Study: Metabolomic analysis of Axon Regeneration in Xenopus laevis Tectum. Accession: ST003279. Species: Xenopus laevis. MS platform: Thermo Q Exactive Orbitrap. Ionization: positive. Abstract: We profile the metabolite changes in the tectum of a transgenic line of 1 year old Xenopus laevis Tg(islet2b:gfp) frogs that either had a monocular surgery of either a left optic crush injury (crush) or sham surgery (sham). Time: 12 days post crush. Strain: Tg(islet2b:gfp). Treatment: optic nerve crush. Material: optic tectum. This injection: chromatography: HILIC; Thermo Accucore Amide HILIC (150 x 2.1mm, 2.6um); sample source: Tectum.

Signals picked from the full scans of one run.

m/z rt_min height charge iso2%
74.0971 0.10 1.4e6 - -
88.1125 0.10 3.6e5 - -
497.2346 0.10 1.7e5 - -
541.2608 0.10 1.3e5 - -
74.0969 0.13 1.3e6 - -
217.1041 0.15 2.9e5 - -
102.0915 0.22 1.5e6 - -
113.1074 0.24 1.8e6 1 -
79.9902 0.24 1.8e6 - -
279.0926 0.24 1.7e6 1 -
360.3613 0.24 1.7e6 1 -
300.3252 0.24 1.7e6 1 -
305.1561 0.24 1.6e6 1 -
409.1823 0.24 1.4e6 1 6
365.1563 0.24 1.4e6 1 5
344.2268 0.24 1.4e6 1 -
453.2084 0.24 1.4e6 1 -
263.0882 0.24 1.3e6 1 4
352.1813 0.24 1.2e6 1 4
388.2529 0.24 1.2e6 1 -
349.1822 0.24 1.2e6 1 -
118.1227 0.24 1.1e6 1 -
353.1443 0.24 1.1e6 1 -
286.3370 0.24 1.1e6 1 -
203.1750 0.24 1.0e6 1 -
87.1002 0.24 1.0e6 - -
233.2006 0.24 1.0e6 1 -
318.2913 0.24 1.0e6 1 34
432.2791 0.24 9.9e5 1 -
261.1302 0.24 9.9e5 1 -
300.2008 0.24 9.2e5 1 -
393.2083 0.24 9.0e5 1 -
257.3025 0.24 8.9e5 1 -
346.3095 0.24 8.6e5 1 -
497.2345 0.24 8.3e5 1 -
321.1301 0.24 8.0e5 1 -
217.1041 0.24 7.7e5 1 -
532.3828 0.24 7.5e5 1 8
576.4088 0.24 7.5e5 1 -
541.2607 0.24 7.3e5 1 -
95.0607 0.24 7.2e5 - -
476.3052 0.24 7.2e5 1 -
116.1070 0.24 6.9e5 - -
132.1017 0.24 6.9e5 - -
437.2345 0.24 6.6e5 1 -
566.3437 0.24 6.4e5 1 30
324.1502 0.24 6.4e5 1 -
139.1227 0.24 6.3e5 - -
610.3698 0.24 6.3e5 1 38
620.4349 0.24 6.2e5 1 -
102.1280 0.24 5.8e5 1 -
103.0949 0.24 5.5e5 - -
273.1664 0.24 5.4e5 1 -
520.3314 0.24 5.2e5 1 -
654.3959 0.24 5.1e5 1 28
597.3384 0.24 5.1e5 1 -
585.2869 0.24 5.0e5 1 -
125.1072 0.24 5.0e5 1 -
75.1003 0.24 4.8e5 - -
277.1133 0.24 4.8e5 1 -
342.3357 0.24 4.7e5 1 -
522.3177 0.24 4.6e5 1 29
631.2995 0.24 4.6e5 1 36
641.3644 0.24 4.4e5 1 -
318.2783 0.24 4.4e5 1 -
488.3566 0.24 4.4e5 - -
69.0453 0.24 4.3e5 - -
228.2680 0.24 4.3e5 1 -
326.3772 0.24 4.3e5 1 -
256.1747 0.24 4.1e5 1 -
481.2606 0.24 4.1e5 1 -
553.3122 0.24 4.1e5 1 -
587.2734 0.24 3.9e5 1 41
698.4220 0.24 3.9e5 1 26
328.2319 0.24 3.6e5 1 -
296.2940 0.24 3.5e5 1 -
81.0452 0.24 3.4e5 - -
664.4610 0.24 3.3e5 1 -
144.9818 0.24 3.3e5 - -
277.1042 0.24 3.2e5 - -
493.3122 0.24 3.2e5 1 -
629.3131 0.24 3.2e5 1 -
675.3255 0.24 3.1e5 1 27
525.2868 0.24 3.1e5 1 -
242.2835 0.24 3.1e5 1 -
330.3145 0.24 3.0e5 1 -
196.2055 0.24 3.0e5 - -
444.3306 0.24 3.0e5 1 -
564.3574 0.24 2.9e5 1 -
313.1975 0.24 2.9e5 1 -
118.0863 0.24 2.9e5 - -
153.1383 0.24 2.8e5 - -
337.1453 0.24 2.8e5 1 -
312.2888 0.24 2.8e5 1 -
537.3383 0.24 2.7e5 1 -
527.2731 0.24 2.7e5 1 33
270.2785 0.24 2.6e5 - -
119.1179 0.24 2.6e5 - -
685.3907 0.24 2.6e5 1 -
673.3391 0.24 2.5e5 - -
543.2472 0.24 2.5e5 1 32
331.2080 0.24 2.5e5 1 -
348.3251 0.24 2.5e5 1 -
509.2862 0.24 2.4e5 1 -
372.2581 0.24 2.4e5 - -
100.1123 0.24 2.4e5 - -
371.0912 0.24 2.4e5 1 -
719.3515 0.24 2.4e5 1 44
111.0918 0.24 2.4e5 - -
130.1588 0.24 2.4e5 - -
314.3043 0.24 2.3e5 1 -
708.4873 0.24 2.3e5 1 -
608.3837 0.24 2.3e5 1 -
123.0790 0.24 2.3e5 - -
368.4240 0.24 2.2e5 1 -
366.2912 0.24 2.2e5 1 27
155.1441 0.24 2.1e5 - -
374.3406 0.24 2.1e5 - -
285.3273 0.24 2.1e5 - -
581.3643 0.24 2.1e5 1 -
141.1383 0.24 2.1e5 - -
87.0921 0.24 2.1e5 - -
451.1927 0.24 2.0e5 - -
478.2916 0.24 2.0e5 - -
569.3130 0.24 1.9e5 - -
81.9883 0.24 1.9e5 - -
483.2470 0.24 1.9e5 1 25
571.2993 0.24 1.9e5 1 39
338.2598 0.24 1.9e5 1 28
449.2860 0.24 1.9e5 1 -
742.4482 0.24 1.8e5 1 37
340.3201 0.24 1.8e5 - -
729.4167 0.24 1.8e5 1 -
407.1666 0.24 1.8e5 - -
160.1329 0.24 1.8e5 - -
101.1076 0.24 1.8e5 - -
495.2189 0.24 1.8e5 - -
615.3255 0.24 1.7e5 1 46
302.2835 0.24 1.7e5 - -
256.2627 0.24 1.7e5 - -
347.1666 0.24 1.7e5 - -
91.0545 0.24 1.7e5 - -
129.1385 0.24 1.7e5 - -
717.3654 0.24 1.7e5 - -
472.3617 0.24 1.6e5 1 -
363.1404 0.24 1.6e5 - -
121.0162 0.24 1.6e5 - -
303.1406 0.24 1.6e5 - -
146.9800 0.24 1.6e5 - -
270.3147 0.24 1.6e5 - -
280.2993 0.24 1.6e5 - -
386.2373 0.24 1.5e5 - -
233.0779 0.24 1.5e5 - -
132.0030 0.24 1.5e5 - -
150.1274 0.24 1.4e5 - -
786.4742 0.24 1.4e5 1 -
474.2899 0.24 1.4e5 - -
212.1487 0.24 1.4e5 - -
174.1485 0.24 1.4e5 - -
430.2635 0.24 1.4e5 - -
127.1229 0.24 1.4e5 - -
254.2836 0.24 1.4e5 - -
122.0964 0.24 1.3e5 - -
108.0809 0.24 1.3e5 - -
158.1536 0.24 1.3e5 - -
625.3905 0.24 1.3e5 1 -
368.3512 0.24 1.3e5 - -
94.0655 0.24 1.3e5 - -
652.4094 0.24 1.3e5 - -
763.3775 0.24 1.3e5 - -
416.2841 0.24 1.3e5 - -
659.3513 0.24 1.3e5 1 -
387.0859 0.24 1.3e5 - -
313.3202 0.24 1.3e5 - -
465.2602 0.24 1.2e5 - -
696.4359 0.24 1.2e5 - -
506.3232 0.24 1.2e5 1 -
188.1641 0.24 1.2e5 - -
195.1222 0.24 1.2e5 - -
391.1926 0.24 1.2e5 - -
114.1277 0.24 1.2e5 - -
304.2989 0.29 1.5e6 - -
86.0968 0.29 1.5e6 - -
105.0425 0.38 1.8e6 1 -
256.2991 0.38 1.8e6 1 2
352.1814 0.38 1.2e6 1 -
279.0925 0.38 1.1e6 1 2
105.1105 0.38 1.1e6 1 -
83.0608 0.38 1.1e6 1 -
88.1125 0.38 1.0e6 1 -
146.1172 0.38 8.4e5 1 -
333.3334 0.38 7.7e5 - -
360.3613 0.38 6.4e5 1 -
305.3022 0.38 6.0e5 1 -
79.9902 0.38 5.8e5 - -
353.1442 0.38 5.2e5 - -
305.1561 0.38 5.1e5 1 -
566.3438 0.38 4.8e5 - -
324.1502 0.38 4.7e5 1 -
432.2791 0.38 4.6e5 1 -
